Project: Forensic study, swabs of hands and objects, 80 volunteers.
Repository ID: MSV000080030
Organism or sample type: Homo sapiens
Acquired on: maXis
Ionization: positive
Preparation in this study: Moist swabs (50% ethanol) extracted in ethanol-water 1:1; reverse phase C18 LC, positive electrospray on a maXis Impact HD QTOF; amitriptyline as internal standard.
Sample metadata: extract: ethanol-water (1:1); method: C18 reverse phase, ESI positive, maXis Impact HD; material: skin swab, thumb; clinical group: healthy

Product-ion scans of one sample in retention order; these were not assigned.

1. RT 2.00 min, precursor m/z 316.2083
103.1296 41
105.0258 56
115.0384 58
123.0426 46
139.0768 58
149.0576 100
159.0672 51
161.0213 52
166.0648 45
179.0298 47
184.0491 58
197.0830 64
215.0964 58
216.1204 42
241.1500 50
245.0677 55
253.1023 53
257.0741 49
274.0797 43
288.1133 64
293.0233 47
316.2092 60

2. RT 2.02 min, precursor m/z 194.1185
88.0573 32
89.0618 35
117.0469 29
121.9907 18
135.0420 100
136.0411 43
136.0700 52
152.9520 33
154.9919 43
164.0624 57
170.9728 40
172.0349 50
175.1201 22
194.1221 76

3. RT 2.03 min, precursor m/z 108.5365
87.0012 33
88.5056 20
89.5070 25
96.0077 26
98.5141 100

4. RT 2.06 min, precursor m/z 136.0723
93.0719 39
98.9753 34
119.0469 39
119.9705 44
124.9662 44
125.0440 32
133.0276 44
136.0696 100

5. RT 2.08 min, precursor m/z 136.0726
104.0298 60
116.0039 32
127.0771 39
133.8473 52
136.0753 100

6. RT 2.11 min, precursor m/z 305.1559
106.0549 23
122.9829 15
137.0555 32
138.0621 46
139.0344 21
161.0993 20
181.0541 19
217.0803 16
231.1095 14
249.1360 16
251.0662 18
256.0740 23
267.1468 14
269.1407 13
277.0889 24
283.0103 20
288.1703 15
290.3578 21
294.2288 24
298.9188 16
303.1404 17
305.1588 100

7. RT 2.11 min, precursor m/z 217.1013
88.9493 31
95.0459 31
99.0406 45
123.0865 24
142.0603 30
144.0736 40
144.1005 37
145.0901 26
155.0958 23
165.0941 41
174.9911 23
183.1004 100
187.1333 29
189.9776 32
195.0581 35
198.1443 33
199.0317 24
201.1096 25
204.0464 31
209.0574 29
215.1340 30
217.1001 92

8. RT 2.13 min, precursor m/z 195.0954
85.9509 27
103.0488 95
109.0628 88
135.0436 50
136.0712 84
137.0748 78
149.1019 51
160.9883 64
166.9855 54
167.9837 81
173.0610 87
173.0853 100
183.0792 77

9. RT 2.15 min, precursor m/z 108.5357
77.9965 84
79.0162 100
90.9439 80
98.0087 87
99.1099 26
100.0780 26

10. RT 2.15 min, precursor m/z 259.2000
99.0822 28
136.0922 25
142.1301 30
151.0746 20
153.0503 20
156.1367 100
157.1451 25
161.0186 24
165.1284 27
167.0807 20
170.0824 20
194.9722 26
207.0219 24
223.1261 23
225.0336 23
225.1439 26
228.0855 28
240.1631 29
241.1252 21
241.1808 23
257.0644 23
259.1986 23

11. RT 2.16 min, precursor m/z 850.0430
182.9637 21
280.0520 27
308.0089 24
310.0603 22
317.9861 29
319.9352 23
320.1237 29
365.9286 24
451.9586 22
467.0627 23
475.3564 23
517.1282 22
524.8554 23
539.9641 22
669.1118 25
674.6304 23
675.9882 28
769.2142 28
789.0897 24
804.8928 21
808.0024 100
850.0361 46

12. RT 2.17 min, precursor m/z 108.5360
87.0008 46
95.0306 17
96.5129 43
97.0350 42
98.5126 100

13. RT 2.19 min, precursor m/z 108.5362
79.9075 100
96.0058 90
98.9536 76
99.0149 82

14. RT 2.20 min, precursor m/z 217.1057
86.1021 31
88.9493 29
96.9586 51
97.9929 27
98.0736 33
109.1085 45
125.0627 66
127.0279 23
139.0696 36
156.1051 34
157.0802 33
157.1051 48
163.0302 27
165.0926 31
172.1340 38
183.0988 100
194.9361 26
196.1007 43
198.1521 40
199.0907 30
201.1082 34
207.1534 32

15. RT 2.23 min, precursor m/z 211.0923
84.9568 52
93.0660 34
98.0047 52
99.0425 44
125.0550 51
125.9837 33
137.1307 61
143.9884 28
149.0655 100
155.0611 41
165.0287 56
169.0210 36
173.0663 67
176.9795 50
185.0237 34
196.1244 59
208.1015 56
211.0956 96

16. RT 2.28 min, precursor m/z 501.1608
129.0478 31
133.0849 29
147.0434 30
159.0822 22
186.0012 27
186.1367 37
221.1440 21
245.0706 35
247.1320 42
267.1144 34
268.1257 23
283.1542 25
291.0968 19
315.1035 29
317.0863 19
335.1633 20
353.1099 28
357.2083 24
398.9571 20
422.3025 23
428.9092 37
501.1589 100

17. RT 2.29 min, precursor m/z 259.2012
78.0790 15
99.0465 15
99.0762 16
113.9174 16
123.0425 15
132.0641 15
146.0471 19
147.0530 24
147.0747 17
152.0216 21
156.1396 100
168.9694 14
180.1379 18
181.0649 22
198.1046 15
208.1273 16
218.0362 22
225.1200 20
225.1498 16
237.1626 28
241.1375 17
259.1980 16

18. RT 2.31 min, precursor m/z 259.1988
85.1054 40
96.0058 43
99.0763 29
146.0448 30
156.1336 100
163.0354 29
181.0142 37
189.0830 33
199.0268 28
200.0316 28
201.0168 42
201.0506 27
207.0878 33
213.1068 31
214.1819 29
223.1322 29
224.0596 31
224.1400 41
225.1112 35
234.0627 34
241.0420 29
259.2020 33

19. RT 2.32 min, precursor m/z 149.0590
88.0108 35
99.0011 38
122.0194 43
132.0002 100
146.0352 49
149.0597 29

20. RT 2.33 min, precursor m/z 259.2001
95.0616 45
97.0605 31
122.0985 32
145.0448 36
146.0390 66
153.0898 34
156.1359 100
177.0115 28
181.0143 36
181.0571 39
201.0112 25
205.1272 26
207.0535 42
218.0482 43
223.1352 26
225.1142 27
225.1769 27
233.0450 41
240.9772 26
241.0358 39
241.1408 33
259.2024 32

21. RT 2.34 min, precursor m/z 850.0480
215.0818 27
226.0159 28
239.1262 28
254.9749 26
309.0811 22
336.1360 35
382.9297 27
391.9330 24
403.1295 25
466.0454 23
501.1528 30
502.6571 26
563.9901 30
566.9466 28
575.7608 29
599.2101 22
675.9716 23
682.1020 26
750.2351 28
764.1893 23
808.0059 100
850.0497 44

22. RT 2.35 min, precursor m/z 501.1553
115.0789 52
138.0659 34
181.0918 38
202.9521 39
233.0480 34
239.0155 30
254.0805 37
280.0255 38
285.1517 30
289.0555 30
301.0573 32
310.1795 30
369.1148 41
385.0488 34
401.2240 34
405.0916 34
417.1592 42
468.0603 30
477.1527 33
495.8922 35
499.1646 32
501.1500 100

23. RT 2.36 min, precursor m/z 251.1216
123.0844 45
134.9605 44
136.0689 30
150.0160 70
176.0605 41
176.9928 81
178.0098 34
193.0837 100
203.0340 36
217.1038 65
223.0459 65
227.1078 42
229.0652 49
229.9850 52
232.0262 60
233.1935 44
237.0096 49
243.0397 34
251.1238 97

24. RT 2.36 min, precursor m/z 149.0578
105.0318 36
132.0015 32
149.0596 100

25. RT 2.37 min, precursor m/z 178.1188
83.9757 79
137.9700 67
140.0489 79
143.9884 59
147.0386 68
150.0135 47
151.0183 48
151.1430 70
152.8733 31
160.0766 7
166.9548 31
168.0636 100
174.0484 95

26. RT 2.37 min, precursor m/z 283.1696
89.0618 61
99.0406 35
111.0858 35
120.0772 33
129.0884 38
133.0849 100
137.1354 47
163.1495 49
167.1397 68
171.0923 40
177.1080 37
195.1193 36
201.1294 43
208.0585 35
224.0624 43
225.0246 47
225.0663 49
239.0891 33
241.0171 33
247.1133 32
250.0625 48
266.2671 31

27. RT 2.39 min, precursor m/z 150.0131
84.9660 37
88.0218 41
107.0481 41
110.0094 49
120.1599 19
128.0178 24
130.1725 55
132.0047 28
132.0230 29
150.0122 100

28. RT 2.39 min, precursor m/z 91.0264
79.0180 100
81.5202 38
83.2215 18
88.0257 50
88.2644 9

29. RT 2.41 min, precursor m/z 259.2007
98.0598 13
100.0382 13
107.0749 21
147.0410 8
156.1359 100
157.0553 15
157.1360 16
161.0918 17
182.9799 11
207.0905 13
207.1248 11
209.0835 13
210.1196 17
215.1750 21
217.0716 10
219.9396 8
223.1350 18
229.0021 9
233.1632 10
242.0150 21
251.1263 10
259.2044 24

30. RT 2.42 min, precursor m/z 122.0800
88.0256 53
97.0252 15
99.9845 30
100.0260 52
109.0441 31
111.0314 10
122.0824 100

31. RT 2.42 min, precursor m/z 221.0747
91.0577 38
127.0772 42
129.9731 40
145.1094 56
157.0952 10
167.1038 46
177.0616 50
177.9754 41
180.0072 38
180.9927 39
181.9702 53
184.0705 47
184.1380 11
187.0383 78
189.0501 48
194.9334 64
197.9937 58
205.1270 33
211.0513 61
216.9691 42
218.0833 45
221.0748 100

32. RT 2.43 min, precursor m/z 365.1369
117.0942 30
122.0347 27
148.0503 41
157.0802 27
157.1176 28
167.0627 28
195.1026 34
196.0590 31
213.9985 31
226.2159 33
233.0674 65
250.1066 31
251.0978 28
255.1079 37
267.1436 41
301.0294 30
321.1095 59
324.1768 33
345.1353 33
346.1369 27
363.1957 41
365.1320 100

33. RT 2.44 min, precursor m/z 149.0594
76.9309 43
106.0345 79
113.9683 85
122.0149 96
130.0048 100
132.0001 74
149.0554 91

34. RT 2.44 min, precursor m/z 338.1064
83.0094 85
99.0821 61
123.0998 85
146.0784 56
157.9934 78
159.1147 53
161.0640 100
161.9938 53
177.9859 75
191.0286 79
206.0562 78
254.9968 67
266.1957 53
267.0202 71
268.9825 74
271.1582 72
279.1145 86
312.1920 85
316.9589 71
318.0853 68
320.1663 56
334.1814 75

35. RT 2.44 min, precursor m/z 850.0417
213.0457 24
220.9962 27
311.9673 29
319.9387 22
331.0273 28
359.9261 23
367.1731 27
380.0252 23
389.1512 23
431.2385 23
435.0820 29
445.0485 23
483.9547 30
517.1417 24
563.9774 32
623.6231 32
666.5585 29
695.9775 24
733.9671 28
755.5853 34
807.9995 100
808.9863 41

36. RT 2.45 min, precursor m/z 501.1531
137.0621 21
156.1051 20
183.0579 19
185.0833 29
209.1036 21
246.0146 24
271.0995 31
283.0340 27
317.0829 21
331.1179 26
332.0518 23
338.1215 30
343.0926 26
356.0860 24
369.4012 22
372.9207 20
401.0724 21
413.1249 22
441.3116 19
443.1384 23
475.1571 19
501.1524 100

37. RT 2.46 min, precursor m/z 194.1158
99.0426 89
135.0438 74
136.0806 87
137.0935 64
153.1340 54
159.0020 63
159.0321 72
161.0515 94
161.0691 67
164.9242 44
170.0721 100
170.9728 96
178.1054 71

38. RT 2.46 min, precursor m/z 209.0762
105.0583 41
125.9838 38
149.0622 53
171.0716 23
175.0912 48
183.0902 12
186.9595 46
186.9867 46
188.8424 18
193.1280 59
198.1075 74
205.9336 63
209.0770 100

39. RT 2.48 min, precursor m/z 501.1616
137.0595 88
140.0772 72
203.0568 85
207.0648 74
221.0436 63
231.0010 60
235.0886 71
242.1481 82
244.0263 88
247.1165 100
265.1396 82
279.1180 74
283.1462 75
283.1778 77
288.1605 77
291.1003 74
292.0949 71
343.1331 80
357.2160 60
369.1261 66
411.1313 82
435.0740 77

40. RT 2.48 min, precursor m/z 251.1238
88.0405 34
105.0319 28
119.0838 29
125.0684 34
170.0850 39
192.0576 28
198.1355 37
203.9728 20
207.0419 33
217.0834 21
219.0590 34
221.8068 25
233.0995 3
235.0429 31
251.1250 100

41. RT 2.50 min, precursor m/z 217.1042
109.0649 100
125.0595 74
125.0995 77
139.0767 66
143.9957 89
155.0588 50
171.1080 64
172.1184 67
173.0743 29
176.9268 54
181.1184 80
187.1390 71
191.1468 71
199.0992 66
199.1272 30
199.9978 94
200.1215 56

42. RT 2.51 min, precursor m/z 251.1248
93.0431 8
166.0929 19
167.8628 15
169.1246 22
170.9728 17
173.1344 22
193.1197 22
194.0795 16
209.1065 17
211.0023 20
218.0833 9
226.1055 8
229.1466 22
232.0778 24
247.0446 17
247.1665 16
251.1242 100

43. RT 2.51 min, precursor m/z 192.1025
80.9469 15
105.0482 10
105.0706 35
117.0878 23
120.0119 15
123.0359 30
124.9595 23
135.0384 21
137.9607 29
145.0831 34
147.0435 30
150.0891 51
152.0290 30
159.0446 24
161.9230 16
162.0470 21
167.9787 27
169.9736 19
174.0905 23
175.0938 28
181.0650 15
192.0989 100

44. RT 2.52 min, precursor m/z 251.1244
75.0406 16
98.8686 32
117.0900 21
118.9711 21
148.8885 10
185.0347 19
193.0839 15
195.0945 16
206.0592 20
209.0434 24
215.1168 30
217.1157 20
218.1069 18
219.9249 8
223.1559 35
224.1608 16
235.1131 9
235.1527 19
243.1607 25
245.7996 18
248.0706 15
251.1249 100

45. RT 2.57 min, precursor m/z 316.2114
95.0692 15
102.0929 51
120.9326 17
123.1151 16
149.0570 35
181.0488 18
182.0576 24
191.0643 15
192.0768 15
193.0809 16
194.0555 40
209.0842 29
212.1610 21
225.0424 16
239.0737 16
255.1101 29
273.1456 15
276.0675 16
281.1056 21
282.1082 20
297.1823 22
316.2128 100

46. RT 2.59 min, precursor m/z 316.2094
102.0914 32
123.1153 26
133.0505 9
134.0498 10
146.1552 11
149.0595 24
150.0646 9
182.0644 11
185.0832 11
197.0804 10
198.1772 11
204.9106 9
209.0820 15
221.0759 10
223.0963 10
227.0831 16
239.1135 10
251.0861 14
281.0937 11
282.1081 12
300.6880 14
316.2119 100

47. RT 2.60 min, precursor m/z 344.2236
89.0634 31
91.0406 24
98.9733 25
99.9050 26
107.0810 25
133.0797 36
145.0039 28
177.1145 25
181.1210 28
185.0749 72
190.0763 28
191.0779 30
213.1385 25
215.0874 28
241.1651 27
243.0519 27
261.0829 25
268.0753 26
309.0423 24
324.0908 32
327.2001 100
337.1349 27

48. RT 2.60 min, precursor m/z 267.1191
93.0699 38
99.0465 35
109.1084 40
131.0813 27
139.1094 28
143.0810 21
160.1168 23
185.0805 35
191.1082 30
198.0597 26
205.0870 26
207.1133 41
209.0776 22
209.1178 27
231.1307 28
245.9957 32
247.1163 33
247.9513 22
249.1112 57
249.1523 29
258.0788 33
267.1194 100

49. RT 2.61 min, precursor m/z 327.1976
89.0712 38
101.0587 47
124.0433 47
131.0608 45
133.0861 86
134.0153 47
173.0637 40
174.1585 42
180.0898 39
183.0981 46
184.1648 41
211.1118 39
211.1465 46
225.1080 44
238.0363 37
239.1471 42
244.9741 57
279.9985 48
286.3173 55
305.0442 41
325.1451 78
327.1980 100

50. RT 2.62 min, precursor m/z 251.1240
123.0536 61
153.0602 59
162.8425 65
172.0445 71
176.9902 73
180.0580 58
184.0598 78
188.9381 68
189.0583 80
192.0659 58
196.0424 67
206.1191 68
206.9819 59
213.0574 100
215.1226 62
217.1149 96
222.0170 99
223.1143 58
227.0330 95
229.0383 92
229.1556 70
243.0646 61

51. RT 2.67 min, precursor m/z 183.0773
96.0914 11
97.9739 15
99.0603 12
113.9598 13
123.0755 10
125.0950 13
125.9823 12
126.0038 12
128.0313 15
136.0480 10
139.0512 18
141.9547 21
145.0183 10
149.0582 11
157.0876 12
159.9681 23
160.0514 14
161.0640 13
162.0089 11
167.0163 11
172.0582 14
183.0748 100

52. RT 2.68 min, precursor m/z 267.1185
101.0347 26
138.0657 28
144.1005 27
159.0721 28
163.0632 33
167.0677 24
185.1075 30
187.0700 41
193.0947 39
200.0848 27
205.0899 24
207.1018 23
225.0662 32
228.0854 28
231.0612 26
233.1114 24
233.1448 22
248.8098 30
249.1090 61
249.1397 24
261.0766 37
267.1168 100

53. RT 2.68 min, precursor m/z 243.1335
84.0450 54
86.0967 47
93.0670 44
96.0623 60
112.9901 44
123.0448 48
129.0542 60
132.1013 100
133.0942 56
144.9921 63
179.1203 58
182.9853 49
188.1274 46
190.1258 62
191.1716 52
197.1292 81
202.0864 61
206.1990 55
207.1078 45
214.0975 56
226.1025 50
237.0128 60

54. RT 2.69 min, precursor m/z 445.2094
111.0419 22
133.1079 23
137.0959 22
159.1192 33
175.0743 21
187.1002 23
193.0788 39
199.1048 24
207.0248 27
207.0992 26
221.1057 22
241.0975 34
265.1436 100
283.1377 26
291.1614 25
308.1626 23
365.8755 23
369.1223 25
425.2123 23
439.2345 22
443.2599 38
443.3132 22

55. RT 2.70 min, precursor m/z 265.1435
93.0738 70
107.0564 59
134.1696 61
135.0091 54
159.1449 51
161.1348 59
169.1298 53
172.0741 54
173.0900 54
177.0326 56
181.1292 50
202.1203 54
204.0711 53
214.0771 64
217.0863 54
221.1441 68
222.0763 55
226.0039 50
228.1036 69
233.0661 51
249.1136 100
253.0833 52

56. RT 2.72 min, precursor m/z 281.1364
91.0521 71
114.0916 79
116.0834 82
129.0628 81
151.0747 65
176.0316 65
179.1097 67
197.0430 67
205.1158 82
209.0779 82
243.1236 67
245.1193 64
246.2269 71
248.0582 64
251.0729 68
251.0952 68
252.0883 65
254.0647 81
261.0673 65
261.0930 73
263.0529 63
271.1291 100

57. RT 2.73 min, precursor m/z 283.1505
85.1036 18
88.0182 16
115.0847 16
116.0748 18
137.0262 14
149.0973 16
153.1317 17
163.0533 25
163.1193 17
185.0592 18
187.9749 16
207.1279 16
209.1140 19
213.0808 15
227.0782 21
243.1516 17
251.0970 19
259.8066 16
265.2078 18
269.7072 17
281.1327 40
283.1522 100

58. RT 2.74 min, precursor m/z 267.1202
96.0916 48
110.0700 52
123.0978 47
131.0861 47
139.0815 53
147.0822 46
149.0924 46
170.1293 46
187.1418 45
191.0639 46
205.1216 46
208.9774 46
217.0894 54
220.1374 46
229.1348 46
234.1084 57
242.0957 57
245.0772 49
249.1109 100
250.1149 86
250.1666 49
267.1184 87

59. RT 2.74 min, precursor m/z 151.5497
93.0343 78
93.0643 43
107.0853 63
109.0650 67
110.0492 82
123.0787 72
124.0746 72
125.0602 100
125.8523 43
128.0203 57
132.0049 82
135.0762 53
138.0239 60
146.0353 62
149.0123 61

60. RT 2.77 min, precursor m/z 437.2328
151.0405 13
152.9841 10
167.0680 10
168.0535 12
185.0185 11
191.0975 10
198.0852 11
207.1164 10
212.1069 11
223.1382 11
244.0016 13
252.1261 10
271.1193 11
331.1398 11
366.8041 12
367.9776 11
379.1039 11
389.1674 10
421.2170 12
431.1894 13
435.1571 10
437.2367 100

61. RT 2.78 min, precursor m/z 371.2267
83.9358 13
89.0593 21
97.0684 13
117.0557 10
129.0586 12
133.0838 64
140.0680 12
156.1053 11
166.1444 10
177.1129 27
195.0974 11
196.1261 12
198.0993 11
205.0812 10
217.0807 11
232.1021 10
249.1302 10
274.0931 15
283.1751 18
306.0901 10
309.2037 12
371.2309 100

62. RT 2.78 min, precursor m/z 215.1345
97.1037 37
114.0237 49
128.9803 37
146.9955 36
151.1102 40
154.1234 75
155.0045 39
155.1011 53
155.1209 34
156.1067 40
166.0598 36
167.0398 42
172.1330 99
183.0501 42
187.0277 42
193.0675 32
194.0631 49
196.1095 32
197.1171 36
198.1161 35
204.0923 50
215.1328 100

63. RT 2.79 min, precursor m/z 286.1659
83.0531 41
97.0645 42
112.8424 45
123.1155 41
128.9916 40
141.0956 43
144.0626 43
153.1268 44
171.0744 46
172.0617 84
172.1030 46
177.0724 44
188.1304 48
193.0785 43
206.1193 40
213.1175 41
221.1000 44
229.0711 47
231.0436 42
240.1707 49
267.1518 100
284.1642 43
